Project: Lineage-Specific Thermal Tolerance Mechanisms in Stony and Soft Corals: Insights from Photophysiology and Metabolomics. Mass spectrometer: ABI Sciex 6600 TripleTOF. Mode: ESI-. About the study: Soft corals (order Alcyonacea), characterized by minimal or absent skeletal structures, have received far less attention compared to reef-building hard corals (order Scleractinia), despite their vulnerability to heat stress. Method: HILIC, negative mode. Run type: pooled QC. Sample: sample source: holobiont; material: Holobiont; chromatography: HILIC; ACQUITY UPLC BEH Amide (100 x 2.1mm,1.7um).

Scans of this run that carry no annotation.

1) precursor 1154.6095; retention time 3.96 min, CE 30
mz 1094.7604 abund 1
mz 1154.6121 abund 100

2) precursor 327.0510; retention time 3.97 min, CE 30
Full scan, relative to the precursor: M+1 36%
mz 265.1461 abund 100

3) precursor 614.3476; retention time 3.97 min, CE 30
mz 571.2955 abund 14
mz 584.3293 abund 8
mz 584.3593 abund 12
mz 614.3497 abund 100

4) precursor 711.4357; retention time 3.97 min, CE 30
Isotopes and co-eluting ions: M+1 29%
mz 151.0133 abund 1
mz 614.3354 abund 1
mz 711.4365 abund 100

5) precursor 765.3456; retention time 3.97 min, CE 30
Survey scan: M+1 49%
mz 289.1790 abund 15
mz 307.1924 abund 38
mz 397.1271 abund 27
mz 397.1459 abund 3
mz 415.1401 abund 91
mz 705.2864 abund 14
mz 705.3036 abund 9
mz 705.3362 abund 100
mz 711.4228 abund 23

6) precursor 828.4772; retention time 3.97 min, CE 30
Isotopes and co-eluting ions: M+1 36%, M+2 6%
mz 61.9888 abund 2
mz 107.0288 abund 2
mz 124.0014 abund 2
mz 151.0146 abund 3
mz 828.4728 abund 100

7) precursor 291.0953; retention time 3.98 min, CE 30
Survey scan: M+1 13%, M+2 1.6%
mz 59.0147 abund 26
mz 109.0368 abund 16
mz 127.0482 abund 18
mz 127.0594 abund 35
mz 156.9764 abund 13
mz 212.9391 abund 91
mz 254.9482 abund 100

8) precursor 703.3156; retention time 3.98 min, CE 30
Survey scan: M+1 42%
mz 151.0158 abund 6
mz 305.1804 abund 6
mz 415.1475 abund 100

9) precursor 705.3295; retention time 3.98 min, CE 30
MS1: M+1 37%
mz 59.0136 abund 4
mz 89.0219 abund 2
mz 107.0237 abund 3
mz 129.0556 abund 21
mz 307.1917 abund 100
mz 397.1313 abund 80
mz 415.1400 abund 74
mz 415.1507 abund 21
mz 415.1703 abund 7

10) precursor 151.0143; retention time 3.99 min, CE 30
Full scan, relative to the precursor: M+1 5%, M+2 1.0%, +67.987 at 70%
mz 52.0196 abund 100

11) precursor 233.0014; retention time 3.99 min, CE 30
mz 154.9464 abund 100
mz 196.9654 abund 13

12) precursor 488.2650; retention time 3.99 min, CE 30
mz 59.0150 abund 7
mz 400.2274 abund 43
mz 444.2482 abund 100
mz 488.2695 abund 39

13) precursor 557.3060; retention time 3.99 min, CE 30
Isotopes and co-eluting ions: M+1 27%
mz 124.0033 abund 1
mz 377.2467 abund 2
mz 557.3078 abund 100

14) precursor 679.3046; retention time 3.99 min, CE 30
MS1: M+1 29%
mz 107.0252 abund 13
mz 151.0100 abund 24
mz 221.1135 abund 24
mz 393.2365 abund 25
mz 464.3281 abund 7
mz 620.3468 abund 8
mz 661.2695 abund 16
mz 661.3179 abund 49
mz 679.2952 abund 100

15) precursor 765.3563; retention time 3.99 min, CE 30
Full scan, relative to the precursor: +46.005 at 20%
mz 151.0140 abund 22
mz 307.1877 abund 45
mz 397.1233 abund 42
mz 397.1423 abund 9
mz 415.1406 abund 100
mz 705.3091 abund 61
mz 705.3398 abund 64

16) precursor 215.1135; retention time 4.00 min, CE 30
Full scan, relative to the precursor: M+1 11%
mz 41.0148 abund 5
mz 41.9986 abund 100
mz 59.0161 abund 40
mz 72.9964 abund 4
mz 107.0258 abund 78
mz 110.0720 abund 11
mz 112.0901 abund 30
mz 124.0265 abund 17

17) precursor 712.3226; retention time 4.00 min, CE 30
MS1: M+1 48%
mz 668.2896 abund 1
mz 668.3005 abund 1
mz 712.3321 abund 100

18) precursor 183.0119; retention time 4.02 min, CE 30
mz 41.9999 abund 92
mz 95.0120 abund 56
mz 97.0023 abund 19
mz 97.0081 abund 56
mz 100.9724 abund 76
mz 109.0157 abund 40
mz 109.0277 abund 79
mz 123.0057 abund 84
mz 137.0144 abund 100
mz 165.0177 abund 73

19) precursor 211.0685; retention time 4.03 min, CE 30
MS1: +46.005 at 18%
mz 78.0078 abund 100

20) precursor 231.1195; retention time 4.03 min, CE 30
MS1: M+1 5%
mz 59.0145 abund 2
mz 61.9890 abund 100
mz 171.1397 abund 4

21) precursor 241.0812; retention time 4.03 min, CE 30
mz 59.0155 abund 43
mz 114.9735 abund 100

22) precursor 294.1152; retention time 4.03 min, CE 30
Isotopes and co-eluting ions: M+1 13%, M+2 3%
mz 61.9884 abund 100

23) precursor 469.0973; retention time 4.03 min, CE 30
mz 168.0600 abund 100

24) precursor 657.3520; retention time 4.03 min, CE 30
mz 61.9883 abund 100
mz 384.2224 abund 4
mz 594.3530 abund 58
mz 657.3593 abund 8

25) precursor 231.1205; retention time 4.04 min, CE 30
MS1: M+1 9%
mz 61.9885 abund 100

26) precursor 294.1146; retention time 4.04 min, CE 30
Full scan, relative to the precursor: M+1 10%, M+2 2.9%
mz 61.9888 abund 100

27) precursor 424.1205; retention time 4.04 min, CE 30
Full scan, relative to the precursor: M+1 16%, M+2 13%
mz 41.9992 abund 2
mz 102.0018 abund 8
mz 128.0110 abund 3
mz 130.0186 abund 9
mz 146.0798 abund 14
mz 176.0359 abund 10
mz 203.0449 abund 4
mz 275.1065 abund 100
mz 309.0888 abund 67

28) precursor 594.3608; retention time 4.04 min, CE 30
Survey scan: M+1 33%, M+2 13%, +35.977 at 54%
mz 182.0848 abund 2
mz 256.1724 abund 2
mz 283.1849 abund 2
mz 297.1861 abund 1
mz 313.1871 abund 1
mz 340.1918 abund 2
mz 354.2523 abund 3
mz 369.2696 abund 1
mz 382.2859 abund 2
mz 384.2229 abund 3
mz 393.2585 abund 2
mz 411.2734 abund 22
mz 426.2728 abund 11
mz 440.2769 abund 2
mz 550.3475 abund 4
mz 550.3823 abund 2
mz 558.3375 abund 1
mz 594.3597 abund 100

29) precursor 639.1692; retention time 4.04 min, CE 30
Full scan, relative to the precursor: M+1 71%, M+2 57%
mz 61.9883 abund 3
mz 492.1543 abund 9
mz 492.1870 abund 100
mz 493.1838 abund 14
mz 514.1668 abund 5
mz 519.1730 abund 29
mz 535.1347 abund 15
mz 551.1949 abund 52

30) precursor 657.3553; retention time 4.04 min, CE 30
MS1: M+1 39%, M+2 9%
mz 61.9885 abund 100
mz 411.2765 abund 3
mz 594.3559 abund 72
mz 657.3643 abund 8

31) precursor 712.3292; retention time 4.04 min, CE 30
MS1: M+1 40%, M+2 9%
mz 274.1267 abund 1
mz 668.2867 abund 2
mz 668.3105 abund 4
mz 710.0555 abund 2
mz 712.3260 abund 100

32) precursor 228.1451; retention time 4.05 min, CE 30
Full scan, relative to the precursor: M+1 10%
mz 59.0141 abund 100

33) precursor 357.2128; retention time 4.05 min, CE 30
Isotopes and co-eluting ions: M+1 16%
mz 59.0152 abund 100
mz 87.0554 abund 69
mz 242.1840 abund 87
mz 313.2290 abund 99

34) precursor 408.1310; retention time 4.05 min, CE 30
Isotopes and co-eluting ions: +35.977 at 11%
mz 145.0328 abund 100
mz 187.0406 abund 76
mz 307.0914 abund 97

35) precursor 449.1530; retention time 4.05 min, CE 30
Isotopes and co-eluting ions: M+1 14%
mz 85.0064 abund 6
mz 100.0396 abund 13
mz 113.0312 abund 28
mz 145.0294 abund 8
mz 217.0411 abund 69
mz 217.0593 abund 39
mz 347.1091 abund 50
mz 348.1115 abund 100

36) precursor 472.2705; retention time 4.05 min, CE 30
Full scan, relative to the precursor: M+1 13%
mz 186.1339 abund 6
mz 196.0506 abund 9
mz 428.2500 abund 100
mz 442.2715 abund 36
mz 472.2703 abund 57

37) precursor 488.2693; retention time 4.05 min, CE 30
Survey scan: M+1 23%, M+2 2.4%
mz 130.0625 abund 6
mz 174.0885 abund 2
mz 218.1166 abund 3
mz 400.2191 abund 21
mz 444.2406 abund 100
mz 470.2688 abund 7
mz 488.2670 abund 39

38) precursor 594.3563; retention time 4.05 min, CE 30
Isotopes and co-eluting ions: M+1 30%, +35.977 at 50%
mz 185.1025 abund 2
mz 369.2466 abund 1
mz 400.2155 abund 5
mz 411.2602 abund 12
mz 426.2577 abund 7
mz 426.2799 abund 6
mz 550.3675 abund 2
mz 594.3589 abund 100

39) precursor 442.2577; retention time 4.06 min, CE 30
mz 130.0835 abund 28
mz 186.1272 abund 4
mz 442.2545 abund 100

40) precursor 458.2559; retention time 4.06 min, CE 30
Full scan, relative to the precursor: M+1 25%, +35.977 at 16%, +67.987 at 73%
mz 380.1772 abund 12
mz 414.2259 abund 100
mz 414.2466 abund 38

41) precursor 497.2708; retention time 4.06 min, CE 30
mz 265.1444 abund 100

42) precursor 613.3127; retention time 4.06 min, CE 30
mz 569.2949 abund 11
mz 613.3181 abund 100

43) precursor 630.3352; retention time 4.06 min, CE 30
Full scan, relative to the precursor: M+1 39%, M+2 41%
mz 411.2696 abund 15
mz 594.3561 abund 100

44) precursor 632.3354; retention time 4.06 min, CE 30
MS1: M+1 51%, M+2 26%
mz 353.1919 abund 13
mz 594.3567 abund 100
mz 596.3649 abund 10

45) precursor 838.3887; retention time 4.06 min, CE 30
mz 794.3732 abund 65
mz 808.4756 abund 47
mz 838.3818 abund 100
mz 838.3952 abund 62

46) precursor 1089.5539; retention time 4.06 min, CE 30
mz 1089.5127 abund 15
mz 1089.5654 abund 100

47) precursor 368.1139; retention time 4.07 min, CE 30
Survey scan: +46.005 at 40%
mz 59.0116 abund 10
mz 59.0191 abund 6
mz 87.0090 abund 100
mz 129.0192 abund 17
mz 135.9722 abund 35
mz 147.0315 abund 85
mz 149.0291 abund 6
mz 163.0427 abund 3

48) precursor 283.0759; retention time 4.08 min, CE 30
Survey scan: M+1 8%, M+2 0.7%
mz 61.9886 abund 100

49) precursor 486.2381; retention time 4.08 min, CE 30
mz 265.1464 abund 100
mz 268.0219 abund 4
mz 442.2481 abund 4
mz 442.2660 abund 5
mz 486.2312 abund 4

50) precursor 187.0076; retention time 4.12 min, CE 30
mz 44.9974 abund 55
mz 59.0134 abund 100
mz 99.0094 abund 32

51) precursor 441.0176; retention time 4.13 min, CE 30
mz 201.0286 abund 39
mz 217.0027 abund 100
mz 340.8607 abund 10
mz 378.9065 abund 16

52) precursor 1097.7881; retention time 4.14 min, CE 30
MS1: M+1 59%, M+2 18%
mz 1079.9518 abund 2
mz 1097.7915 abund 100

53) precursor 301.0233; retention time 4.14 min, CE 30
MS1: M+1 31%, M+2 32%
mz 59.0132 abund 26
mz 159.0123 abund 100
mz 174.9450 abund 16
mz 174.9886 abund 12
mz 201.0227 abund 31
mz 214.9731 abund 17
mz 241.0066 abund 5

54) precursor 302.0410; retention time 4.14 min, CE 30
mz 59.0159 abund 22
mz 61.9860 abund 13
mz 61.9923 abund 13
mz 158.0410 abund 11
mz 159.0104 abund 82
mz 160.0152 abund 100
mz 198.9965 abund 16
mz 201.0152 abund 64
mz 202.0264 abund 56

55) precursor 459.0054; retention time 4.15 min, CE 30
mz 61.9901 abund 4
mz 159.0157 abund 51
mz 217.0035 abund 47
mz 298.9930 abund 56
mz 301.0321 abund 9
mz 316.9993 abund 100
mz 372.9556 abund 83

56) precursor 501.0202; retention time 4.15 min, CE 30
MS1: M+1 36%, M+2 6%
mz 59.0110 abund 11
mz 201.0168 abund 8
mz 216.9991 abund 100
mz 438.9214 abund 24

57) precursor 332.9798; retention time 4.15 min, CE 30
mz 59.0128 abund 31
mz 156.9802 abund 56
mz 173.0108 abund 71
mz 174.9910 abund 77
mz 216.9990 abund 59
mz 254.9504 abund 100
mz 254.9670 abund 14
mz 258.9261 abund 86
mz 272.9489 abund 44
mz 272.9656 abund 30

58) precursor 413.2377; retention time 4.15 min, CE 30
mz 59.0128 abund 100
mz 61.9893 abund 45

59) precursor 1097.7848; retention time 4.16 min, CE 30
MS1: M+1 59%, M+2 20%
mz 1097.7927 abund 100
mz 1097.8768 abund 2

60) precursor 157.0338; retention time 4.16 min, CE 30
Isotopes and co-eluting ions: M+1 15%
mz 59.0145 abund 100
mz 78.9720 abund 15

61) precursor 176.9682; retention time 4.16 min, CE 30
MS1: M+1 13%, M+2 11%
mz 59.0148 abund 85
mz 158.9608 abund 100

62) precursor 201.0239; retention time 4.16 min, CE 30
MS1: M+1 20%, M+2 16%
mz 59.0138 abund 100

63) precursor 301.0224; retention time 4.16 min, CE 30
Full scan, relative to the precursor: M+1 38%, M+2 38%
mz 59.0148 abund 30
mz 115.0242 abund 22
mz 159.0111 abund 100
mz 201.0237 abund 44
mz 248.9707 abund 3
mz 248.9873 abund 6
mz 283.0036 abund 15

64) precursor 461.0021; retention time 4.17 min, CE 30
mz 318.9791 abund 100

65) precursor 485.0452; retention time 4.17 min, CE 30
mz 201.0283 abund 100

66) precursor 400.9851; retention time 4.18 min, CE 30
mz 59.0150 abund 25
mz 74.0267 abund 9
mz 161.0135 abund 19
mz 176.9675 abund 10
mz 198.9936 abund 17
mz 226.1123 abund 11
mz 240.9741 abund 19
mz 258.9746 abund 40
mz 300.9665 abund 13
mz 313.2235 abund 44
mz 319.0144 abund 18
mz 322.9893 abund 9
mz 338.9789 abund 23
mz 341.0088 abund 22
mz 356.9742 abund 14
mz 357.1942 abund 48
mz 357.2141 abund 100
mz 383.0151 abund 14

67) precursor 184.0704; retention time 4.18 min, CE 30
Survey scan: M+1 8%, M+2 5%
mz 42.0005 abund 100

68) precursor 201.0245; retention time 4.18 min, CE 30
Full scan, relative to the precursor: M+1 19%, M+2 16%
mz 59.0142 abund 100

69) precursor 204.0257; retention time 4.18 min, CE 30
mz 59.0134 abund 99
mz 60.0181 abund 100
mz 61.0181 abund 50
mz 61.9868 abund 13

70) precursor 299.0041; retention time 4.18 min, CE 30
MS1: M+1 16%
mz 59.0129 abund 62
mz 156.9846 abund 24
mz 173.0129 abund 62
mz 217.0016 abund 100
mz 236.9242 abund 5

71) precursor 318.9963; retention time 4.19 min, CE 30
mz 59.0154 abund 51
mz 176.9678 abund 100
mz 216.9978 abund 98
mz 236.9826 abund 77
mz 258.9679 abund 54
mz 282.9837 abund 56

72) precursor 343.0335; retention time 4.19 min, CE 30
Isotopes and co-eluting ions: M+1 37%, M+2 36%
mz 59.0146 abund 33
mz 157.0368 abund 13
mz 201.0242 abund 100
mz 283.2599 abund 5

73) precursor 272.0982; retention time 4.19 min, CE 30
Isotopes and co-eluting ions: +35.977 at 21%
mz 130.0900 abund 100

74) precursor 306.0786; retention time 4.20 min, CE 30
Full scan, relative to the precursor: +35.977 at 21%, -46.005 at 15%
mz 61.9875 abund 13
mz 147.0446 abund 56
mz 153.9993 abund 27
mz 164.0681 abund 100
